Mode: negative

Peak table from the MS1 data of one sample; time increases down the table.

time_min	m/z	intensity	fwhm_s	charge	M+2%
11.59	104.932	5.1e0	4	-	-
11.60	117.931	3.1e1	6	-	-
11.60	129.869	5.1e0	5	-	-
11.61	265.149	4.7e1	3	-	-
11.61	485.276	1.3e1	5	-	-
11.61	199.808	6.6e0	3	-	-
11.62	114.935	1.9e1	5	-	-
11.62	143.867	8.1e0	12	-	-
11.63	837.486	1.7e1	4	-	-
11.63	146.937	1.4e1	4	-	-
11.63	164.847	9.1e0	4	-	-
11.64	559.316	3.6e1	9	-	-
11.64	297.155	2.3e1	8	-	-
11.64	173.874	1.6e1	9	-	-
11.64	122.899	6.1e0	4	-	-
11.64	126.930	3.0e0	3	-	-
11.64	136.891	1.6e1	8	-	-
11.64	128.935	6.1e0	2	-	-
11.64	487.253	5.1e0	9	-	-
11.66	160.846	1.5e1	6	-	-
11.68	700.371	1.0e1	6	-	-
11.70	125.875	2.9e1	27	-	-
11.70	199.857	1.9e1	7	-	-
11.70	700.391	8.5e0	4	-	-
11.71	1009.546	3.7e1	9	1	-
11.71	791.467	3.3e1	11	-	-
11.71	165.905	4.1e0	4	-	-
11.72	207.838	1.0e1	5	-	-
11.72	963.549	9.1e0	4	-	-
11.73	134.895	3.8e1	21	-	-
11.73	101.931	1.5e1	3	-	-
11.73	162.980	1.1e1	6	-	-
11.73	287.790	6.1e0	5	-	-
11.74	137.011	2.6e1	18	-	-
11.74	136.891	1.5e1	4	-	-
11.74	197.812	1.1e1	6	-	-
11.74	174.832	8.1e0	6	-	-
11.75	141.868	8.1e0	4	-	-
11.75	117.927	4.1e1	7	-	-
11.76	125.930	2.3e1	21	-	-
11.76	325.187	9.1e0	4	-	-
11.77	144.924	1.7e1	12	-	-
11.77	114.934	1.4e1	11	-	-
11.78	792.480	1.4e1	4	-	-
11.78	134.985	6.6e0	4	-	-
11.79	195.807	9.1e0	3	-	-
11.79	161.854	6.4e0	4	-	-
11.80	162.842	1.5e1	4	-	-
11.80	178.868	4.1e0	5	-	-
11.80	433.707	3.0e0	5	-	-
11.81	1009.558	2.7e1	7	-	-
11.81	653.380	2.5e1	4	-	-
11.81	102.952	1.9e1	6	-	-
11.81	206.831	1.2e1	3	-	-
11.81	135.901	8.5e0	10	-	-
11.81	128.928	6.8e0	3	-	-
11.82	206.972	1.1e1	5	-	-
11.83	113.928	1.2e1	11	-	-
11.83	187.852	1.0e1	3	-	-
11.83	290.788	4.1e0	4	-	-
11.84	199.856	2.1e1	4	-	-
11.84	153.872	1.0e1	4	-	-
11.85	405.276	1.7e1	5	-	-
11.85	311.169	1.5e1	10	-	-
11.85	190.927	7.1e0	7	-	-
11.85	141.867	7.1e0	6	-	-
11.86	1011.544	1.1e1	6	-	-
11.86	265.149	4.3e1	12	-	-
11.86	287.783	8.1e0	6	-	-
11.86	119.926	3.0e0	5	-	-
11.87	127.876	1.4e1	5	-	-
11.88	1010.543	1.8e1	4	-	-
11.88	118.931	1.8e1	5	-	-
11.88	173.876	1.7e1	4	-	-
11.88	1081.501	6.1e0	4	-	-
11.88	171.875	6.1e0	5	-	-
11.89	114.939	2.0e1	17	-	-
11.89	199.804	5.2e0	4	-	-
11.90	117.929	4.8e1	32	-	-
11.90	102.952	2.3e1	4	-	-
11.90	146.934	1.8e1	10	-	-
11.90	195.813	1.3e1	4	-	-
11.90	188.851	8.1e0	3	-	-
11.90	476.187	6.1e0	4	-	-
11.91	791.455	3.1e1	4	-	-
11.91	168.835	9.1e0	4	-	-
11.91	405.270	1.9e1	4	-	-
11.91	174.874	1.5e1	2	-	-
11.91	500.715	4.1e0	4	-	-
11.92	837.459	7.1e0	4	-	-
11.92	182.860	6.1e0	4	-	-
11.93	653.385	3.1e1	6	-	-
11.93	144.920	1.6e1	3	-	-
11.93	146.942	1.1e1	3	-	-
11.94	125.929	2.4e1	4	-	-
11.94	654.361	9.1e0	3	-	-
11.95	809.438	2.1e1	5	-	-
11.95	1010.525	1.6e1	5	-	-
11.95	174.830	6.7e0	7	-	-
11.95	129.938	6.1e0	7	-	-
11.95	161.853	4.1e0	3	-	-
11.96	137.008	2.3e1	4	-	-
11.96	216.856	1.1e1	6	-	-
11.97	136.896	1.6e1	13	-	-
11.97	206.976	1.2e1	4	-	-
11.97	747.396	1.1e1	4	-	-
11.97	118.991	8.7e0	5	-	-
11.97	914.400	6.1e0	4	-	-
11.97	889.413	5.1e0	5	-	-
11.98	793.417	1.6e1	3	-	-
11.99	199.851	2.4e1	4	-	-
11.99	170.832	1.5e1	3	-	-
11.99	486.288	9.6e0	5	-	-
11.99	101.930	7.7e0	6	-	-
11.99	207.837	6.1e0	8	-	-
11.99	129.933	5.1e0	5	-	-
11.99	157.862	5.1e0	3	-	-
12.00	201.852	7.0e0	3	-	-
12.00	528.280	5.1e0	5	-	-
12.01	773.459	2.9e1	6	-	-
12.01	134.897	2.7e1	3	-	-
12.02	821.456	3.5e1	6	-	-
12.02	155.868	8.1e0	3	-	-
12.02	142.886	4.1e0	5	-	-
12.02	114.936	1.9e1	8	-	-
12.02	162.985	1.3e1	7	-	-
12.02	1010.543	1.1e1	3	-	-
12.03	309.178	9.0e0	4	-	-
12.03	1000.531	4.1e0	4	-	-
12.04	405.269	2.4e1	4	-	-
12.04	102.952	2.1e1	4	-	-
12.04	160.840	1.4e1	6	-	-
12.04	187.852	1.1e1	4	-	-
12.04	918.387	1.0e1	6	-	-
12.04	103.915	9.5e0	4	-	-
12.05	144.924	2.4e1	7	-	-
12.05	125.930	1.9e1	3	-	-
12.05	774.455	1.5e1	4	-	-
12.05	136.894	1.5e1	4	-	-
12.05	168.840	9.1e0	6	-	-
12.05	134.990	7.3e0	4	-	-
12.05	178.857	4.6e0	5	-	-
12.06	791.464	2.6e1	4	-	-
12.06	135.906	1.1e1	3	-	-
12.07	747.408	9.1e0	4	-	-
12.08	822.453	1.3e1	3	-	-
12.08	206.828	9.1e0	5	-	-
12.08	1010.528	1.7e1	3	-	-
12.08	381.238	9.1e0	3	-	-
12.08	207.844	7.9e0	6	-	-
12.08	104.930	7.1e0	4	-	-
12.09	103.920	1.3e1	4	-	-
12.09	178.979	9.1e0	4	-	-
12.10	809.460	1.7e1	4	-	-
12.11	162.839	1.3e1	5	-	-
12.11	118.994	5.1e0	3	-	-
12.12	160.850	1.5e1	4	-	-
12.12	811.442	1.3e1	5	-	-
12.12	795.524	8.1e0	4	-	-
12.13	128.927	7.1e0	5	-	-
12.13	977.284	4.1e0	7	-	-
12.13	190.929	5.1e0	4	-	-
12.14	807.459	6.1e0	3	-	-
12.14	164.837	5.1e0	5	-	-
12.15	206.974	1.2e1	9	-	-
12.15	168.841	1.0e1	4	-	-
12.15	433.711	4.1e0	4	-	-
12.16	144.924	2.0e1	9	-	-
12.16	160.843	1.4e1	4	-	-
12.17	791.470	1.9e1	4	-	-
12.17	869.509	6.1e0	7	-	-
12.18	976.246	3.0e0	5	-	-
12.19	1009.541	3.1e1	4	-	-
12.19	199.857	2.7e1	4	-	-
12.19	313.106	9.1e0	7	-	-
12.19	118.931	8.4e0	4	-	-
12.19	180.857	5.1e0	5	-	-
12.20	136.892	1.9e1	3	-	-
12.20	406.262	5.1e0	5	-	-
12.20	851.490	5.1e0	6	-	-
12.20	999.547	4.1e0	4	-	-
12.21	793.458	1.3e1	4	-	-
12.21	178.983	7.1e0	4	-	-
12.22	134.897	3.8e1	11	-	-
12.22	891.369	1.3e1	4	-	-
12.22	172.831	1.1e1	5	-	-
12.23	1010.548	2.6e1	8	1	-
12.23	125.928	2.3e1	10	-	-
12.23	104.932	5.1e0	5	-	-
12.24	185.863	5.1e0	6	-	-
12.24	199.850	2.1e1	7	-	-
12.24	390.711	5.1e0	3	-	-
12.24	143.864	4.1e0	3	-	-
12.25	172.863	2.1e1	6	-	-
12.25	195.806	8.1e0	6	-	-
12.25	406.262	5.1e0	5	-	-
12.26	137.012	3.1e1	7	-	-
12.26	207.842	6.1e0	4	-	-
12.27	136.887	2.0e1	4	-	-
12.27	311.176	1.7e1	8	-	-
